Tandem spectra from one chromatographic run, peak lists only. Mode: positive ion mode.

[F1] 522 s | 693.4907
strong (>30%): 693.491
medium (5-30%): 690.925 690.427 355.264 353.251 147.082
weak (<5%): 354.244 73.030

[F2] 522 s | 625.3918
strong (>30%): 622.029
medium (5-30%): 625.392 623.032 540.007
weak (<5%): 477.990

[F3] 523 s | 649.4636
strong (>30%): 649.469
medium (5-30%): 647.405 646.897 646.396
weak (<5%): 645.917 264.275 254.212

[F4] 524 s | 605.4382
strong (>30%): 605.437
medium (5-30%): 603.381 602.869 602.368 298.236

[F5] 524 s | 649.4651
strong (>30%): 649.464
medium (5-30%): 647.399 646.906 646.396 233.193

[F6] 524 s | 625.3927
strong (>30%): 622.028
medium (5-30%): 625.390 623.031 540.005
weak (<5%): 558.017 477.989

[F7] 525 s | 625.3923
strong (>30%): 622.028
medium (5-30%): 625.393 623.031 540.007 477.988
weak (<5%): 558.016 393.971

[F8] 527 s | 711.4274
strong (>30%): 711.429
weak (<5%): 582.872 451.243 157.124 133.087 121.066

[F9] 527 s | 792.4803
strong (>30%): 792.471
medium (5-30%): 790.506 789.576 451.235 407.210
weak (<5%): 789.989 419.218 282.192 250.811 242.844 209.119 133.088 128.953 115.077

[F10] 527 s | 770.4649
strong (>30%): 770.459
medium (5-30%): 357.278 233.191
weak (<5%): 768.475 407.204 363.179 358.288 304.194 297.167 277.217 234.194 219.122 177.114 144.077 89.062

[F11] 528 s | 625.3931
strong (>30%): 622.028
medium (5-30%): 625.392 623.032 540.007
weak (<5%): 477.990

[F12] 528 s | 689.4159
strong (>30%): 689.416
weak (<5%): 686.947 233.194 211.130

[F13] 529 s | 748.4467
strong (>30%): 748.448
weak (<5%): 746.477 745.972 711.935 711.424 669.430 633.145 495.246 451.231 277.224 233.191 165.091 147.082 146.096 133.087 121.063 102.068 87.046

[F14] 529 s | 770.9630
strong (>30%): 770.960
medium (5-30%): 768.986 357.278 117.094
weak (<5%): 726.934 689.910 689.417 495.259 277.217 133.087 124.081

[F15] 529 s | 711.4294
strong (>30%): 711.425
medium (5-30%): 667.905 277.213 233.189 203.118

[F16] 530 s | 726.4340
strong (>30%): 726.434
medium (5-30%): 233.191
weak (<5%): 724.462 723.951 690.917 689.418 495.260 451.226 407.208 277.216 243.088 210.121 165.090 144.076 133.089 121.065

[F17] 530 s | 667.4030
strong (>30%): 667.402
weak (<5%): 665.425 664.920 637.390 333.198 277.218 233.189 165.090 133.090

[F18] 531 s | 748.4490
strong (>30%): 748.449
weak (<5%): 746.475 745.964 667.907 667.414 495.263 357.274 233.187 188.108 184.891 177.110 124.081 121.068

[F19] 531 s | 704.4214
strong (>30%): 704.421
weak (<5%): 702.719 702.453 668.402 667.904 667.405 451.233 407.201 363.179 277.219 233.193 209.119 163.115 147.083 133.086 121.066 117.089 87.047

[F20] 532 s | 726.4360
strong (>30%): 726.434
medium (5-30%): 277.218
weak (<5%): 713.449 667.393 625.404 495.263 451.225 407.208 363.174 233.192 147.083 133.088 121.067

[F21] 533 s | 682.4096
strong (>30%): 682.408
weak (<5%): 680.715 680.452 679.939 646.401 645.898 645.380 623.380 451.236 407.202 363.179 277.215 259.206 233.191 165.091 149.095 147.081 121.066

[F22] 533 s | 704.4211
strong (>30%): 704.422
medium (5-30%): 233.192
weak (<5%): 702.444 668.909 667.397 581.374 495.262 451.223 407.205 363.185 282.183 277.218 255.163 177.112 165.092 147.083 121.067 117.091

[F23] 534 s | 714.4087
strong (>30%): 714.410
medium (5-30%): 712.400 711.886 683.412 682.911 682.410 233.194
weak (<5%): 712.896 711.943 669.397 323.253 166.094 165.092 128.954

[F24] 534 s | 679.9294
strong (>30%): 451.234 407.206 277.218 233.190 121.066
medium (5-30%): 679.932 625.412 539.284 304.194 184.891 165.091 159.121 133.085

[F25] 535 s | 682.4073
strong (>30%): 682.408
weak (<5%): 626.845 521.294 496.270 451.228 408.209 407.208 277.217 248.135 233.190 191.107 175.130 165.093 147.082 133.060 130.002 122.071 115.077

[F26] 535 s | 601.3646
strong (>30%): 601.364
weak (<5%): 598.442 598.400 311.188 284.812 277.217 233.189 121.065

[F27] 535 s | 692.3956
strong (>30%): 692.396 355.263
medium (5-30%): 661.397 660.899 660.398 373.271 356.268 337.255 277.219 245.154 233.193 213.167
weak (<5%): 690.387 689.921 689.881 625.395 199.152 165.091

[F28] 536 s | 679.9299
strong (>30%): 678.378 638.389 407.201 363.177 233.190 121.065

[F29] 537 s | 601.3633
strong (>30%): 601.364
weak (<5%): 599.456 233.191

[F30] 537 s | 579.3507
strong (>30%): 579.351
weak (<5%): 345.168 277.218 233.191 184.890 121.067

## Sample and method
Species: Homo sapiens
Mass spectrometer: maXis
Preparation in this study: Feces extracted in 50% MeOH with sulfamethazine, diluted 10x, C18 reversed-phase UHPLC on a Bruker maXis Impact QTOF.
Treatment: with buffer
Clinical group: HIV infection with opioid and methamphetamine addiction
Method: C18 RP-UHPLC, Bruker maXis Impact
Extract: 50% methanol
Material: feces
Dataset: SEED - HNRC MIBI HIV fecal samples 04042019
